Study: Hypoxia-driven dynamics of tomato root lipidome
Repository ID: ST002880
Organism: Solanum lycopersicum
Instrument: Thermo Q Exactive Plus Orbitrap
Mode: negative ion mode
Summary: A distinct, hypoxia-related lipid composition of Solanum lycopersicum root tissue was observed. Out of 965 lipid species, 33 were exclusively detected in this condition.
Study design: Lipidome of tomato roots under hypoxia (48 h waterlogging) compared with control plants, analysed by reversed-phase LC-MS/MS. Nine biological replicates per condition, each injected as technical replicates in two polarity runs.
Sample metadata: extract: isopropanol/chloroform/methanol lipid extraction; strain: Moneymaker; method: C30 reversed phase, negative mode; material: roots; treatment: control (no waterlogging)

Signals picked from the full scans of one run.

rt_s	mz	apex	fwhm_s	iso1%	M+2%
907	165.0398	6.2e4	7	-	-
908	239.0593	9.1e4	7	-	-
909	857.6106	1.2e5	13	28	9
910	856.6070	2.4e5	13	-	-
912	112.9462	1.1e5	3	-	-
912	814.5673	8.3e4	11	51	-
913	989.6415	2.2e5	12	57	19
913	813.5745	1.6e5	12	-	-
913	652.5133	6.6e4	9	39	-
914	113.9875	4.1e5	3	-	-
914	117.9349	1.9e5	7	-	-
914	112.9462	1.1e5	2	-	-
914	158.9898	8.4e4	17	-	-
915	100.9321	5.4e5	2	-	-
915	113.0225	1.7e5	4	-	-
916	113.9875	4.6e5	2	-	-
916	112.9803	1.5e5	15	-	-
916	114.9884	1.0e5	15	-	-
916	116.9194	3.7e5	4	-	-
916	138.0184	1.1e5	15	-	-
916	146.9225	1.0e5	13	-	-
918	117.9349	2.3e5	3	-	-
918	820.5982	1.3e5	13	-	-
920	146.9222	1.2e5	51	-	-
921	623.5043	4.4e5	9	44	10
921	180.9722	1.0e5	22	-	-
921	863.5654	6.1e4	11	62	21
921	117.9176	1.4e5	8	-	-
921	705.5121	8.3e4	8	-	-
921	158.9895	8.0e4	5	-	-
922	661.5049	7.4e4	7	38	18
922	977.6416	5.9e4	12	-	-
923	117.9349	4.8e5	8	-	-
923	113.9248	2.3e5	10	-	-
924	130.9276	9.7e4	9	-	-
924	118.9351	6.5e4	20	-	-
925	342.8548	1.5e5	13	-	-
925	197.9624	1.4e5	11	-	-
925	160.9781	1.1e5	17	-	-
926	149.9357	3.3e5	191	-	-
926	117.9176	1.8e5	4	-	-
926	112.9805	1.5e5	16	-	-
926	112.9449	1.4e5	7	-	-
926	341.8572	1.2e5	11	-	-
926	294.9501	1.1e5	10	13	-
926	130.9276	1.0e5	9	-	-
926	261.9140	1.0e5	13	-	-
926	271.0159	7.3e4	16	-	-
927	117.9349	4.4e5	7	-	-
927	280.8982	7.2e4	9	-	-
927	147.9200	7.7e4	151	-	-
928	200.8581	1.9e5	9	-	-
929	258.9006	4.6e5	10	-	-
929	112.9459	1.4e5	3	-	-
930	134.8933	4.2e5	10	-	-
930	136.8903	1.3e5	13	-	-
930	259.9005	1.2e5	10	-	-
931	113.0227	1.7e5	4	-	-
931	844.6070	1.4e5	11	55	16
932	113.9875	5.2e5	7	-	-
932	142.9277	2.3e5	16	-	-
932	226.9780	5.0e5	13	-	-
932	112.9802	1.7e5	16	-	-
932	112.9448	1.5e5	9	-	-
932	103.0386	1.2e5	94	-	-
933	475.3790	7.3e4	11	37	-
934	113.9875	5.0e5	6	-	-
934	112.9808	1.6e5	6	-	-
934	814.6057	6.5e4	11	-	-
934	699.4971	6.5e4	49	-	-
934	113.0227	1.9e5	4	-	-
935	116.9196	4.9e5	3	-	-
938	749.5337	2.0e5	12	40	-
938	738.5069	1.2e5	10	-	-
939	142.9277	1.9e5	8	-	-
941	930.6593	2.0e5	12	58	-
941	745.5484	8.5e4	12	-	-
942	116.9196	3.3e5	2	-	-
944	768.5548	3.4e5	12	46	14
944	112.9457	1.4e5	12	-	-
945	113.0239	1.1e5	4	-	-
945	112.9801	1.6e5	16	-	-
947	187.0967	3.1e5	16	10	-
947	173.0809	2.0e5	13	7	-
947	293.1758	1.4e5	20	25	-
947	159.0651	1.4e5	27	-	-
947	131.0337	1.3e5	349	-	-
947	145.0858	9.3e4	49	-	-
947	131.0700	8.4e4	929	-	-
948	145.0494	3.0e5	216	-	-
950	112.9465	1.1e5	4	-	-
951	113.9248	3.4e5	8	-	-
952	117.9349	5.2e5	10	-	-
952	547.3615	9.7e4	29	-	-
952	112.9448	1.8e5	9	-	-
952	846.6319	5.8e4	10	57	-
953	113.9248	3.5e5	6	-	-
953	118.9228	3.1e5	9	-	-
953	113.0227	2.1e5	11	-	-
953	100.9245	2.0e5	34	-	-
